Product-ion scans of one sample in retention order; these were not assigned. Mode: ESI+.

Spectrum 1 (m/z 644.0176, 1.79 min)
40-100%: [644.0117]
0-10%: [641.4985, 602.0172, 427.0201, 296.1281, 302.9635, 265.1225, 375.9490, 439.4283, 524.6966, 541.8779, 345.9896, 467.0694, 208.0152, 143.0329, 387.1577, 208.0864, 536.5363, 560.7267, 554.9595, 624.9385, 214.9898]

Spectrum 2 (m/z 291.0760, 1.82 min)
40-100%: [145.0313, 162.0573]
10-40%: [274.0689, 146.0332, 130.0533]
0-10%: [84.0455, 163.0612, 103.0202, 289.0858, 102.0551, 116.0509, 131.0555, 147.0362, 231.0850, 228.0752, 221.0617, 170.0851, 230.8974, 99.0251, 229.0709, 276.0751, 273.0865]

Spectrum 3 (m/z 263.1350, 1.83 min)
40-100%: [261.1292]
10-40%: [263.1345]
0-10%: [86.0968, 132.1006, 209.0406, 86.0622, 131.0503, 194.0667, 136.0560, 203.0669, 261.1689, 243.7928, 192.8842, 162.0381, 154.9484, 199.0348, 250.0300, 133.1075, 205.0523, 130.0398, 193.2180]

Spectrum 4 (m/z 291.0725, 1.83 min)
40-100%: [145.0305, 162.0576]
10-40%: [84.0449, 289.0930, 146.0356, 265.0885, 289.1191]
0-10%: [105.0098, 228.0626, 155.0488, 163.0655, 274.0737, 156.9780, 244.1106, 281.0248, 225.0421, 147.0486, 267.9380, 279.8665, 161.9860, 245.0975, 179.0691]

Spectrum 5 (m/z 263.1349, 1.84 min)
40-100%: [261.1296]
10-40%: [263.1370]
0-10%: [86.0975, 245.1115, 84.0441, 133.1061, 189.0835, 232.0669, 130.0865, 193.0624, 233.8595, 240.2146, 173.0058, 252.9866]

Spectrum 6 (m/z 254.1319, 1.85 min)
40-100%: [239.1467, 133.0841, 89.0603]
10-40%: [207.1232, 103.0399, 235.1118, 131.0706, 147.0599]
0-10%: [193.0428, 195.0636, 87.0401, 95.0482, 103.0780, 196.0697, 211.1047, 163.0914, 218.0522, 152.0453, 165.0738, 192.0813, 236.1186, 250.9366]

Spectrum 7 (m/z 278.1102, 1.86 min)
40-100%: [276.1150]
10-40%: [251.0908, 162.0397, 255.9012, 258.8748, 126.0559, 243.0045, 105.0682, 161.0101, 188.0655, 169.0071, 231.1060, 166.0836, 176.0587, 227.0223, 259.0715, 255.1086, 193.0627, 83.0486, 156.9736, 275.1020, 185.1142]

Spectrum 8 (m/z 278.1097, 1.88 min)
40-100%: [276.1125, 136.0596, 149.1458]
10-40%: [275.1161, 231.0236, 176.0456, 137.0683, 216.1253, 276.1518, 159.0181, 115.0769, 254.9468, 168.0855, 245.0402, 251.0744, 179.1060, 231.1123, 257.8728, 231.9293, 107.0459, 220.0686, 225.0530]

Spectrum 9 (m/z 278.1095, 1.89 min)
40-100%: [276.1101]
10-40%: [136.0589, 162.0425, 185.1024, 218.1047, 275.1094, 259.1042, 260.0865, 218.9590, 105.0356, 198.0699, 186.9362, 231.1183, 251.0838, 255.9976, 147.0405, 171.1439, 260.1221, 139.0529, 166.9445, 219.1149, 207.0471]

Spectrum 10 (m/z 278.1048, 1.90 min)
40-100%: [276.1118]
10-40%: [259.1070, 231.1101, 231.0504, 203.9684, 259.1503, 177.0198, 255.1263, 121.0619, 195.0945, 176.1309, 227.0534, 232.0943, 141.0211, 147.0403, 121.0377, 142.9946, 231.0788, 186.1099]
0-10%: [219.1091, 136.0584, 275.1060]

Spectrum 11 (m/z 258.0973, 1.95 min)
40-100%: [164.0570, 239.1497, 240.1522, 187.0568, 107.0481, 241.1500, 89.0574, 258.1011, 133.0822]
10-40%: [135.0315, 179.0404, 152.0579, 214.0909, 222.1463, 177.1113, 111.9756, 134.0824, 188.0646, 232.9968, 240.0621, 250.8995, 178.0646]

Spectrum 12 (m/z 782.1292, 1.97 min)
40-100%: [144.0813, 161.1066]
10-40%: [622.0288, 145.0844, 539.9944]
0-10%: [478.0060, 132.0446, 651.5032, 492.9705, 624.0452, 258.8069, 353.0876, 415.0997, 143.0717, 204.9773, 228.1282, 272.9246, 644.0192, 333.9486, 479.2550, 326.9561, 468.9373]

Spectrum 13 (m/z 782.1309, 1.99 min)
40-100%: [144.0800]
10-40%: [161.1075, 622.0298]
0-10%: [162.1145, 623.0207, 621.9847, 145.0817, 304.1504, 378.0372, 153.0922, 373.0718, 652.2609, 672.1884, 168.0625, 330.8541, 430.2302, 541.1378, 660.3652, 164.9544, 477.9750, 149.9503, 164.2058]

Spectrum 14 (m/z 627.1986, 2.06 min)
40-100%: [624.0323, 351.0884, 627.1979, 295.1307]
10-40%: [222.0399, 352.0818, 333.0747, 166.0839, 369.0950, 240.0531, 204.0351, 335.0799, 625.3140, 498.1560, 290.9439, 249.9129, 296.1234, 287.0768]
0-10%: [178.0521, 219.0730, 241.0525, 329.1724]

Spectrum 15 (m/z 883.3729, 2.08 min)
40-100%: [295.1271]
10-40%: [166.0854, 296.1299, 120.0811]
0-10%: [589.2532, 232.0933, 149.0608, 130.0479, 167.0879]

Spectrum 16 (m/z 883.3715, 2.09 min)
40-100%: [295.1283]
10-40%: [166.0844, 120.0821, 296.1284]
0-10%: [167.0869, 589.2469, 317.1227, 278.0955, 219.0303, 232.1021, 297.1320, 591.2509, 341.0503, 278.1230, 526.6152, 822.8224, 393.2021]

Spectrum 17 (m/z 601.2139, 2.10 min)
40-100%: [295.1284]
10-40%: [166.0874, 120.0793, 121.0872, 296.1314]
0-10%: [232.0929, 528.2847, 581.2690, 527.3654, 423.2550, 451.6682, 121.0650, 348.9990, 133.0524, 244.0955, 239.0941, 131.0484, 234.9958, 472.1568, 599.1584, 189.0901, 256.0923]

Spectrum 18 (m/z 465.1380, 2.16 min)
40-100%: [465.1395]
10-40%: [187.0700, 274.1700, 350.1268, 413.8125]
0-10%: [131.0125, 210.0939, 169.0952, 177.0493, 209.0259, 400.1874, 420.4137, 423.1101, 130.0666, 192.0083, 270.0836, 136.0752, 325.1321, 367.1804, 462.1328, 245.0930, 317.2146]

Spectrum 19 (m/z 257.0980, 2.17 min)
40-100%: [257.0993]
0-10%: [166.0410, 163.0403, 192.0157, 197.1219, 214.9127, 140.0666, 237.1026, 215.2236, 239.0974, 112.0851, 192.1185, 122.0600, 158.0163, 112.9189, 167.0790, 190.0356, 226.0968, 255.1256, 237.9003, 255.0077, 163.9750]

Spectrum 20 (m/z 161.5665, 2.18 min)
40-100%: [139.0523, 148.0569, 126.0429]
10-40%: [113.0370, 114.9716, 144.0802]
0-10%: [100.9901, 148.9804, 140.0537, 117.0404, 143.0020, 115.0059, 91.0488, 127.0460, 149.1301, 113.0731, 148.1308]

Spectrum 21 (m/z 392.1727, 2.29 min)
40-100%: [312.2164]
10-40%: [253.1434, 313.2199]
0-10%: [235.1302, 251.0957, 294.2025, 135.0789, 145.0278, 131.0883, 179.1063, 254.1456, 253.1075, 165.0926, 135.0330, 176.0692, 209.1152]

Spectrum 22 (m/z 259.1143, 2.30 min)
40-100%: [259.1147]
10-40%: [164.0420]
0-10%: [192.1066, 233.9454, 184.0761, 116.0724, 164.9813, 199.0605, 84.0826]

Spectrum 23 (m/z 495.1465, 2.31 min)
40-100%: [495.1479]
10-40%: [375.1976, 493.1766]
0-10%: [177.0588, 129.1077, 492.1300, 377.7906, 261.0736, 331.8448, 222.0664, 221.1345, 331.1649, 105.0671, 292.1110, 190.0731, 322.9387, 492.1902, 162.0522, 293.0892, 336.3544, 293.1227, 156.0055]

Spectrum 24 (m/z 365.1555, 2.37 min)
40-100%: [363.1619, 365.1581]
10-40%: [305.1582]

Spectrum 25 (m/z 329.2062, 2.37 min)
40-100%: [89.0597, 133.0853, 327.2002]
10-40%: [177.1119]
0-10%: [134.0887, 221.1368, 283.1748, 239.1488, 178.1150, 90.0630, 329.2070, 107.0709, 87.0440, 284.1773, 195.1225]

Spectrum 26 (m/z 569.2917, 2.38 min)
40-100%: [323.1964]
10-40%: [569.2950, 245.1858, 371.2200, 533.2740, 551.2841, 389.2321, 196.1331, 212.1287, 186.1122, 230.1359]
0-10%: [324.2024, 194.1197, 164.1034, 534.2655, 140.1082, 372.2151, 132.1010, 353.1913, 231.1432, 354.2050, 251.0784]

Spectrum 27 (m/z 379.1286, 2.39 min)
40-100%: [379.1306, 377.1417]
10-40%: [319.1367, 321.1253, 277.1003, 207.0542, 251.0754]
0-10%: [145.0165, 291.1156, 215.1403, 181.0374, 249.0405, 292.0694, 227.1967, 375.6778, 220.0288, 123.0869, 208.0552, 233.0699, 163.0262, 333.0179, 243.0804]

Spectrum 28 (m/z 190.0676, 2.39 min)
40-100%: [190.0658]
10-40%: [161.0646, 139.0512]
0-10%: [148.0562, 135.0476, 145.0186, 160.9893, 166.1499, 146.0397, 163.0249, 126.0464, 151.0308, 162.0661, 113.9649, 177.0395, 155.0496, 143.0022, 107.9482, 174.0905]

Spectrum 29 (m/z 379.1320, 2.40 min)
40-100%: [377.1405, 379.1341]
10-40%: [319.1329]
0-10%: [221.0810, 265.0963, 321.1214, 218.1484, 261.1275, 207.0490, 277.0942, 220.0351, 177.0344, 181.0836, 274.1693, 122.0325, 303.3375, 210.7690, 225.0634]

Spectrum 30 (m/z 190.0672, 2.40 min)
40-100%: [190.0675]
10-40%: [161.0649, 148.0576]
0-10%: [139.0531, 168.0571, 100.9900, 126.0382, 187.1306, 167.0422, 113.0367, 147.0343, 167.9789, 135.0455, 146.0391, 152.0628, 161.0072, 163.0283]

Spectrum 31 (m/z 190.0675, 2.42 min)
40-100%: [190.0672]
10-40%: [161.0658, 139.0535, 126.0447, 135.0482]
0-10%: [146.0414, 133.0330, 119.0002, 160.9924, 133.0614, 167.0367, 146.0186, 173.0688, 163.0211, 168.0584, 184.9516, 145.0126]

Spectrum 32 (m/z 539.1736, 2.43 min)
40-100%: [539.1725]
10-40%: [419.2212]
0-10%: [437.2389, 390.1350, 110.0781, 444.5300, 537.1503, 244.1377, 146.0927, 204.0862, 215.1276, 209.1484, 226.1386, 438.2490, 503.1615, 528.1998, 275.0195, 197.0129, 281.1672, 354.0318, 89.0591, 420.2223]

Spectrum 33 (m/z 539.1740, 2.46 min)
40-100%: [539.1733]
10-40%: [419.2307]
0-10%: [414.2707, 348.0789, 524.2545, 517.2664, 208.0012, 207.1146, 527.7311, 250.1146, 443.1493, 530.6816, 173.0896, 227.0988, 375.1997, 498.9820, 177.1092, 217.1277, 395.1113, 419.9890, 420.2264, 421.0312]

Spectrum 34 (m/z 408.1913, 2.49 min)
40-100%: [408.1908]
10-40%: [363.1631]
0-10%: [323.1965, 371.2157, 275.1059, 319.1327, 230.1340, 275.9196]

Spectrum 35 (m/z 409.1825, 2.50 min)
40-100%: [407.1880, 409.1823]
0-10%: [275.1068, 251.0817]

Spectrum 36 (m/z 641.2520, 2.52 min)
40-100%: [371.2267]
10-40%: [133.0854, 89.0602, 372.2303, 271.0318, 156.0108]
0-10%: [177.1120, 373.2325, 283.1724, 221.1363]

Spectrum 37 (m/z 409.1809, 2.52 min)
40-100%: [407.1880]
10-40%: [409.1847, 349.1821]
0-10%: [350.1877]

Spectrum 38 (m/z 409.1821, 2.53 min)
40-100%: [407.1877]
10-40%: [349.1826, 409.1864]

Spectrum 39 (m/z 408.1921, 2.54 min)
40-100%: [408.1911, 349.1824]
0-10%: [350.1878]

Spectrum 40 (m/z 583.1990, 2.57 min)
40-100%: [583.2010]
10-40%: [481.2509]
0-10%: [310.1593, 483.2750, 131.0887, 355.0839, 259.0657, 206.0457, 260.1049, 327.0754, 360.0815, 442.1330, 108.9981, 302.0593, 171.1125, 348.0645, 473.1112, 338.0717, 171.0405, 199.0387, 326.0731, 97.0629]

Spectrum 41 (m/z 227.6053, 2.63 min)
40-100%: [205.0907, 161.0641, 207.0528, 183.0762]
10-40%: [189.0412, 163.0276, 181.0369, 225.0644]
0-10%: [148.0582, 145.0170, 196.0845, 174.0694, 139.0496, 160.0589, 119.0022, 207.0835, 205.0605, 187.0262, 126.0438, 208.0553]

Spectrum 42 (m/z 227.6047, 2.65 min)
40-100%: [205.0899, 161.0638, 183.0771, 163.0283]
10-40%: [207.0526, 145.0172, 189.0428, 181.0391, 139.0523]
0-10%: [148.0561, 206.0956, 89.0580, 174.0705, 184.0780, 149.0614, 196.0885, 203.1845, 161.0116, 173.1962, 111.0488, 203.7692, 182.0427]

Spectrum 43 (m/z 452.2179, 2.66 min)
40-100%: [452.2191, 393.2085]
10-40%: [394.2138]

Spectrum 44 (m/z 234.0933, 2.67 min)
40-100%: [234.0953]
10-40%: [205.0924, 177.0538]
0-10%: [139.0504, 161.0599, 174.0746, 117.0445, 191.0533, 160.9870, 160.0489, 189.0434, 225.0887, 203.0730, 124.9882, 155.0767, 183.0762, 189.0013, 181.0989, 148.0514, 231.0589, 148.1091, 168.0435]

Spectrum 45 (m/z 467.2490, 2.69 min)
40-100%: [465.1934, 467.2437]
10-40%: [407.1908]
0-10%: [408.1962, 465.1305, 349.1789, 163.0399, 131.0859, 413.2033, 202.9806, 312.8991, 354.1595, 365.1410, 435.2161, 257.0351, 255.7369, 328.0638, 147.0831, 245.0802, 350.1816, 400.9230, 140.0756]

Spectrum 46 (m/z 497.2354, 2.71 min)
40-100%: [495.2414, 497.2343]
0-10%: [451.2130]

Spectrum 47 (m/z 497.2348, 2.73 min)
40-100%: [497.2367, 495.2412]

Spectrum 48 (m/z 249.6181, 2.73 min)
40-100%: [227.1040, 205.0917]
10-40%: [207.0530, 161.0639, 233.0706, 189.0437, 183.0775, 163.0269, 145.0148, 139.0539, 218.0962]
0-10%: [181.0395, 225.0617, 174.0722, 196.0843, 148.0553, 198.0799, 124.9908, 205.0379]

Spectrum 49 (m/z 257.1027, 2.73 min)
40-100%: [257.1036]
10-40%: [204.0729, 147.0359, 182.0591, 160.0453, 205.0145, 89.0607, 178.9987, 138.0326, 249.0391]
0-10%: [148.0398, 235.0821, 203.0743, 205.0732, 204.0047, 207.0169, 222.0139, 223.0270, 233.0765, 249.0883, 208.0566, 109.1028]

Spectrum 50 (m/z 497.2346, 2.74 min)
40-100%: [495.2403]
10-40%: [497.2379]
0-10%: [437.2361]

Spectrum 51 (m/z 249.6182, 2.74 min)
40-100%: [227.1036, 207.0527, 205.0915]
10-40%: [161.0649, 233.0687, 189.0422, 183.0768, 145.0172, 139.0522, 196.0847, 225.0638, 181.0381, 163.0279]
0-10%: [174.0736, 89.0615, 152.0590, 206.0953, 187.0259, 178.0071, 148.0571]

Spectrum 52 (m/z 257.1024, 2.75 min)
40-100%: [257.1021, 147.0382]
10-40%: [182.0574, 161.0639, 160.0434, 205.0186, 181.0628, 249.0433, 205.0917, 152.0584, 231.0282, 148.0361, 204.0707]
0-10%: [133.0890, 183.0768, 138.0347, 89.0585, 139.0524, 179.0017, 234.0759, 248.0461, 227.9386]

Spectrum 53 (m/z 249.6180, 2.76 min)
40-100%: [227.1036, 205.0894]
10-40%: [207.0551, 161.0645, 183.0767, 233.0735, 163.0273, 145.0156, 174.0737, 189.0400, 196.0859, 225.0672]
0-10%: [111.0258, 177.0656, 240.1427, 162.0682, 108.0896, 171.0804, 218.0967, 110.0742, 126.0310, 139.0542]

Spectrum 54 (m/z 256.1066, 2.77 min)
40-100%: [256.1057]
10-40%: [168.0534, 146.0433, 161.0628, 207.0540, 89.0584, 205.0883, 147.0389]
0-10%: [163.0302, 177.0566, 183.0738, 145.0224, 181.0578, 190.0680, 227.1038, 137.0345, 139.0528, 116.0989, 212.0794, 89.0090, 104.0421, 181.0442]

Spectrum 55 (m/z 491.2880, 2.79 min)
40-100%: [473.2593, 103.0382, 437.2354]
10-40%: [133.0849, 177.1135, 474.2600, 87.0455, 89.0576, 491.2878]
0-10%: [455.2406, 95.0870, 279.1441, 103.0712, 436.3304, 221.1377, 132.0756, 367.8089, 239.1476, 370.2580, 254.0715, 265.0842, 356.1057]

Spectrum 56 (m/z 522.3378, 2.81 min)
40-100%: [503.3062, 520.3323, 133.0854, 89.0598]
10-40%: [177.1114, 504.3102, 271.1301]
0-10%: [221.1369, 522.3364, 505.3113, 265.1631, 134.0885, 87.0440, 309.1880, 459.2805, 90.0630, 353.2193, 131.0700]

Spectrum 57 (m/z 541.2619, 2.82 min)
40-100%: [541.2623, 539.2678]

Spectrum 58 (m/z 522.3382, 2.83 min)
40-100%: [503.3054, 520.3325, 133.0854, 89.0597]
10-40%: [177.1114, 504.3090, 271.1298]
0-10%: [221.1377, 505.3105, 522.3382, 265.1645, 87.0442, 134.0892, 309.1895, 131.0696, 415.2524, 459.2803, 90.0634]

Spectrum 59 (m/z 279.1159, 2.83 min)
40-100%: [279.1164]
10-40%: [204.0732, 147.0389, 160.0452, 178.9986, 89.0608, 235.0871, 196.0898, 182.0575, 249.0393, 205.0163, 226.0902]
0-10%: [257.1035, 174.0728, 205.0868, 183.0562, 161.0444, 160.9880, 204.0087, 251.0806, 138.0348, 159.0479]

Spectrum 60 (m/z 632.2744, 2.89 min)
40-100%: [629.3374, 585.2775, 434.1962, 470.2176]
10-40%: [569.3258, 611.3275, 630.3356, 452.2108, 251.0798, 391.1594, 435.1909, 612.3305, 586.2854, 137.0978, 453.2073, 223.1306, 601.2497, 320.1058, 585.1444]
0-10%: [313.1758, 411.1704, 570.2852]

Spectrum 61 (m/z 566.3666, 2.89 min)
40-100%: [564.3589, 547.3328, 133.0854, 89.0599]
10-40%: [177.1118, 548.3354]
0-10%: [566.3638, 221.1375, 549.3373, 87.0448, 293.1438, 134.0889, 309.1912, 265.1638]

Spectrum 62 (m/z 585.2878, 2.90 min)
40-100%: [585.2878, 583.2936]

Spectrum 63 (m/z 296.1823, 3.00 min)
40-100%: [89.0605, 133.0853]
10-40%: [177.1111, 102.0671, 124.0805, 80.0540, 146.0917, 155.0950]
0-10%: [131.0692, 134.0883, 90.0610, 283.1759, 87.0427, 221.1387, 164.1053, 199.1236, 151.0943, 181.0263, 280.9239, 142.0892, 124.0579, 273.0666]

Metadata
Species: Homo sapiens
Mass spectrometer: maXis impact HD
Study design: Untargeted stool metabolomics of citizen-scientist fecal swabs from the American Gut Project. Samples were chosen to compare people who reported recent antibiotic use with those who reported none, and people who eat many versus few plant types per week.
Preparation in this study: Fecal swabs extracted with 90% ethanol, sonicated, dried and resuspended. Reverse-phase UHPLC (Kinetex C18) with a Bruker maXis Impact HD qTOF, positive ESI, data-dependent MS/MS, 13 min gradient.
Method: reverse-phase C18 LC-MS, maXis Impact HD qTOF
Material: stool (fecal swab)
Extract: 90% ethanol-water
Data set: American Gut Phase 1 - Metabolomics
Keywords: human, stool, fecal, metabolome
